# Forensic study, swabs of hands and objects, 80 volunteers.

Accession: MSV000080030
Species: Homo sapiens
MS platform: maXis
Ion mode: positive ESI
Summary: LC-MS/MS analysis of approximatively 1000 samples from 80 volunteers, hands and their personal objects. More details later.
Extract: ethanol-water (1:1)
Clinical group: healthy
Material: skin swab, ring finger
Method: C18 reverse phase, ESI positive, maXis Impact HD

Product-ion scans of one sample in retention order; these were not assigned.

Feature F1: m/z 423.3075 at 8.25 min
(423.3062; 100)
(353.2971; 9)
(289.8333; 5)
(221.1826; 5)
(201.1662; 5)
(188.1547; 5)
(173.1256; 5)
(121.1010; 9)
(113.0791; 5)
(109.1023; 8)

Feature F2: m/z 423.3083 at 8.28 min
(396.7688; 100)
(382.3426; 96)
(381.3016; 93)
(343.2917; 91)
(315.3157; 91)
(241.2087; 89)
(221.0792; 86)
(219.1768; 88)
(203.1783; 86)
(151.1382; 92)

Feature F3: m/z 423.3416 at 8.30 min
(423.3363; 100)
(403.3650; 12)
(380.2736; 14)
(377.2106; 12)
(346.3185; 12)
(242.8787; 13)
(231.2096; 20)
(195.1806; 11)
(133.1034; 17)
(95.0926; 11)

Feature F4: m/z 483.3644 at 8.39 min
(483.3609; 100)
(481.3632; 21)
(480.5107; 8)
(469.3642; 7)
(391.3860; 6)
(360.2281; 6)
(331.1325; 6)
(329.1820; 6)
(252.2617; 6)
(125.0596; 6)

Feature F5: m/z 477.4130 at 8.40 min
(477.4183; 96)
(475.3452; 75)
(461.3836; 57)
(311.2902; 99)
(285.2801; 100)
(228.2388; 55)
(227.2420; 67)
(193.1419; 79)
(169.1939; 72)
(117.0886; 86)

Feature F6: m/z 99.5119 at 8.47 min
(97.0076; 100)

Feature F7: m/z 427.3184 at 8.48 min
(427.3180; 100)
(425.3622; 22)
(425.2956; 7)
(385.2948; 7)
(311.2870; 9)
(310.2987; 7)
(271.2372; 7)
(125.1352; 7)
(123.0868; 7)
(121.1033; 7)

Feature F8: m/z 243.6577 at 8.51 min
(242.1452; 25)
(233.1430; 100)
(232.1458; 77)
(231.0617; 29)
(209.0320; 42)
(207.0263; 38)
(205.0013; 26)
(189.0095; 31)
(161.0082; 30)
(95.0442; 25)

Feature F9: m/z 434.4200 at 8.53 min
(434.4208; 100)
(390.3431; 35)
(389.3596; 68)
(314.3130; 43)
(313.3280; 34)
(171.1342; 34)
(145.8504; 34)
(135.0993; 35)
(107.0853; 36)
(101.0968; 35)

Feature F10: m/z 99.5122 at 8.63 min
(99.5102; 100)
(92.9781; 25)

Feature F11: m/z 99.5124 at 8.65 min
(99.5117; 100)
(97.0077; 28)
(89.0001; 36)

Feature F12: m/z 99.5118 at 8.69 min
(99.5142; 100)
(97.0100; 92)

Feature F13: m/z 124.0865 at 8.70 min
(124.0847; 100)
(107.0483; 12)
(105.9528; 3)
(83.0603; 12)
(82.9462; 11)

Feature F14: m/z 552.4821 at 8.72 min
(552.4776; 100)
(549.4130; 74)
(549.3691; 75)
(505.3194; 75)
(504.3272; 57)
(503.3377; 62)
(429.3752; 62)
(310.0781; 53)
(278.2842; 53)
(117.0922; 56)

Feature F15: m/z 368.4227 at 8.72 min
(368.4239; 100)
(350.2399; 15)
(339.3401; 27)
(312.7758; 18)
(278.8991; 14)
(247.2417; 17)
(219.2063; 15)
(193.1558; 17)
(190.0026; 23)
(168.0329; 17)

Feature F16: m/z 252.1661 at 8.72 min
(252.1625; 100)
(209.0304; 55)
(193.0076; 26)
(191.0225; 45)
(163.0533; 26)
(154.0531; 31)
(153.0579; 26)
(127.1513; 28)
(93.0662; 30)
(85.1031; 40)

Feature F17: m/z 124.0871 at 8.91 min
(124.0859; 100)
(124.0371; 15)
(123.9634; 13)
(123.0879; 23)
(122.9546; 8)

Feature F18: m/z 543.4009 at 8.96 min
(543.4011; 100)
(541.4446; 12)
(540.5327; 3)
(540.3956; 5)
(501.8551; 3)
(278.1558; 4)
(225.1500; 3)
(215.1518; 4)
(193.1336; 3)
(186.1223; 3)

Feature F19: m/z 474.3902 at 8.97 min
(474.3862; 100)
(472.3320; 8)
(471.3999; 11)
(471.3300; 7)
(365.1345; 7)
(301.2137; 7)
(249.0610; 9)
(151.1382; 8)
(148.9807; 6)
(141.1309; 7)

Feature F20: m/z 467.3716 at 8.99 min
(467.3705; 100)
(465.3659; 4)
(447.4322; 2)
(392.2567; 2)
(357.3147; 2)
(307.6820; 2)
(246.8954; 2)
(217.0742; 2)
(171.1304; 2)
(127.1501; 2)

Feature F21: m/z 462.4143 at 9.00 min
(460.2966; 22)
(445.3770; 27)
(349.1700; 22)
(263.2036; 25)
(202.1717; 21)
(172.1398; 39)
(171.1377; 100)
(155.1756; 21)
(113.1341; 20)
(105.0750; 27)

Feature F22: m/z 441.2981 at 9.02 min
(439.4441; 15)
(439.3777; 100)
(348.0640; 14)
(268.2537; 17)
(244.2662; 14)
(244.2301; 40)
(226.2168; 86)
(223.0675; 15)
(217.1895; 16)
(119.0885; 17)

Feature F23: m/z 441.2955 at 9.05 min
(441.2957; 19)
(439.5088; 5)
(439.4492; 10)
(439.3763; 100)
(354.4344; 6)
(298.2258; 5)
(282.7771; 6)
(161.1401; 6)
(137.0566; 7)
(133.1036; 5)

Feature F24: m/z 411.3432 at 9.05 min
(411.3463; 100)
(409.3318; 18)
(329.8646; 10)
(318.1358; 12)
(239.2588; 10)
(203.1734; 13)
(202.1151; 12)
(175.1468; 12)
(121.0969; 10)
(95.0850; 10)

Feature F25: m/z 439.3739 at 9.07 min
(439.3742; 100)
(245.2407; 6)
(244.2239; 10)
(228.2660; 7)
(226.2155; 16)
(216.1975; 7)
(210.1803; 7)
(199.1807; 9)
(131.0806; 8)
(118.0864; 6)

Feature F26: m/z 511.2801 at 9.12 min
(509.4606; 35)
(489.8170; 23)
(282.2776; 31)
(254.2467; 38)
(226.2203; 25)
(142.9375; 100)
(117.0857; 16)
(105.0156; 20)
(99.0506; 23)
(97.0644; 16)

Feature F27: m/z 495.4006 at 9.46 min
(495.4034; 100)
(493.3757; 4)
(479.7790; 3)
(453.3233; 5)
(452.4476; 3)
(383.2176; 4)
(370.8890; 3)
(230.2674; 3)
(182.0749; 3)
(171.0067; 4)

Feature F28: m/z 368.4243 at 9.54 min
(368.4246; 100)
(362.1811; 8)
(268.2549; 9)
(252.9124; 10)
(252.8871; 9)
(249.0482; 11)
(185.1184; 8)
(168.0765; 10)
(163.1495; 9)
(163.0632; 8)

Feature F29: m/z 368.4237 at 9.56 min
(368.4243; 100)
(366.2358; 10)
(366.1331; 9)
(305.6891; 13)
(299.2930; 9)
(236.0307; 9)
(233.0746; 11)
(233.0303; 10)
(121.0941; 9)
(85.1033; 10)

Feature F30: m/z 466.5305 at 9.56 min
(466.5247; 100)
(272.2638; 14)
(254.2435; 22)
(245.2317; 15)
(244.2270; 46)
(241.2304; 16)
(227.2235; 14)
(226.2157; 69)
(138.1472; 18)
(117.0918; 15)

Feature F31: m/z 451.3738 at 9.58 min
(451.3725; 100)
(449.2928; 15)
(447.6678; 16)
(407.3387; 14)
(405.3564; 14)
(403.1758; 14)
(233.0926; 16)
(232.9014; 14)
(151.0276; 14)
(109.0728; 22)

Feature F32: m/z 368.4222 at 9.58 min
(368.4229; 100)
(366.7416; 14)
(333.2000; 11)
(324.3095; 11)
(253.7912; 10)
(220.9955; 12)
(216.9128; 11)
(205.0324; 16)
(147.0140; 10)
(88.8815; 13)

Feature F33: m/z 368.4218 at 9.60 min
(368.4215; 100)
(366.1455; 11)
(366.1188; 13)
(357.2498; 16)
(296.2819; 11)
(283.6932; 11)
(239.2521; 14)
(190.0217; 11)
(177.0167; 14)
(165.1029; 11)

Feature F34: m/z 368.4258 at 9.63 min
(368.4242; 100)
(333.1337; 13)
(300.7068; 18)
(259.0807; 13)
(252.8883; 14)
(239.2501; 15)
(231.0866; 12)
(215.7713; 18)
(179.0652; 15)
(120.9878; 13)

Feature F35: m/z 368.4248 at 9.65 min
(368.4208; 100)
(351.1679; 14)
(324.3859; 14)
(307.1839; 14)
(244.8602; 13)
(215.1846; 9)
(189.9621; 10)
(158.1515; 12)
(152.9772; 11)
(132.9915; 9)

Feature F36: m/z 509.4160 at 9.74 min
(509.4164; 100)
(507.4387; 30)
(506.8782; 14)
(472.9765; 15)
(469.3748; 35)
(468.8267; 13)
(354.7113; 14)
(287.1978; 16)
(257.2108; 29)
(114.1299; 15)

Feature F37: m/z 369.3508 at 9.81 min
(369.3458; 100)
(367.2214; 41)
(351.2267; 35)
(285.1184; 32)
(268.2604; 31)
(227.1292; 30)
(215.2162; 34)
(175.1453; 31)
(147.1184; 52)
(82.9444; 33)

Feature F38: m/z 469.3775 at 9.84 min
(469.3839; 100)
(467.5311; 58)
(467.3923; 16)
(466.5374; 26)
(432.4709; 16)
(428.2645; 17)
(367.1704; 20)
(287.1764; 31)
(172.1145; 24)
(110.9521; 16)

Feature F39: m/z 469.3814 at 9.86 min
(469.3823; 100)
(467.5327; 51)
(466.5275; 34)
(427.2976; 16)
(403.1537; 14)
(287.1667; 23)
(190.0164; 18)
(173.1189; 20)
(172.1192; 19)
(116.0577; 22)

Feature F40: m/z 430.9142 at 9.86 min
(429.3239; 37)
(362.9704; 23)
(329.0740; 23)
(311.2870; 17)
(226.9497; 100)
(218.9151; 16)
(188.0104; 18)
(158.9697; 33)
(100.0761; 17)
(90.9791; 18)

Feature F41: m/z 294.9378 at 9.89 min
(254.0233; 21)
(238.1249; 30)
(233.0630; 26)
(226.9911; 27)
(226.9506; 100)
(177.2045; 23)
(160.9707; 24)
(159.9760; 28)
(158.9647; 89)
(90.9742; 22)

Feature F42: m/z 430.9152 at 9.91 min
(429.3210; 45)
(365.1376; 19)
(362.9195; 18)
(309.0572; 20)
(300.9543; 20)
(294.9416; 35)
(227.9502; 29)
(226.9500; 100)
(158.9631; 67)
(90.9768; 56)

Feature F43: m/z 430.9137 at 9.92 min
(429.3881; 10)
(429.3208; 19)
(396.2390; 10)
(362.9305; 11)
(294.9366; 10)
(252.9004; 11)
(226.9509; 100)
(159.9639; 9)
(158.9629; 49)
(90.9752; 43)

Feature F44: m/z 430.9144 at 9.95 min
(415.2707; 12)
(367.2508; 12)
(362.9151; 23)
(261.0424; 11)
(240.9533; 15)
(226.9830; 17)
(226.9509; 100)
(175.9293; 12)
(158.9648; 33)
(90.9765; 32)

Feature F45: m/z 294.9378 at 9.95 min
(292.9392; 30)
(276.1413; 27)
(227.0279; 35)
(226.9555; 90)
(195.8706; 36)
(182.8892; 26)
(158.9636; 100)
(130.9385; 43)
(90.9852; 26)
(90.9765; 30)

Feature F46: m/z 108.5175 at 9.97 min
(104.0200; 33)
(99.0092; 22)
(98.0143; 100)
(96.0095; 71)
(95.9573; 22)
(95.0123; 22)
(89.0039; 22)
(87.0048; 67)
(86.0046; 22)
(77.9984; 25)

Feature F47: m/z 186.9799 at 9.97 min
(181.9703; 30)
(163.9644; 100)
(163.9422; 34)
(162.9703; 50)
(161.9722; 23)
(145.9548; 49)
(119.9752; 95)
(118.9655; 47)
(117.9787; 22)
(101.9659; 29)

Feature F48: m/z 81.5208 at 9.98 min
(79.0184; 100)

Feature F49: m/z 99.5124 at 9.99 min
(98.0072; 53)
(97.0280; 100)
(97.0101; 97)
(96.0076; 53)
(90.0024; 35)
(88.0219; 76)
(88.0059; 52)
(87.0036; 78)
(79.0168; 82)
(76.9781; 29)

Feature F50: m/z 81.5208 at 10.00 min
(79.9841; 3)
(79.8810; 6)
(79.0658; 5)
(79.0186; 100)

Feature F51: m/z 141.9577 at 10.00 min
(141.9575; 73)
(126.9729; 93)
(120.9590; 63)
(113.9629; 100)
(111.9677; 59)
(106.9578; 65)
(101.0289; 68)
(97.9702; 58)
(97.9320; 57)
(84.9616; 94)

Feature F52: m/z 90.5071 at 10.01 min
(88.8838; 8)
(88.0238; 100)
(88.0051; 13)
(87.0437; 4)
(87.0048; 40)
(85.0009; 10)
(81.9588; 9)
(79.0184; 82)
(75.0148; 14)
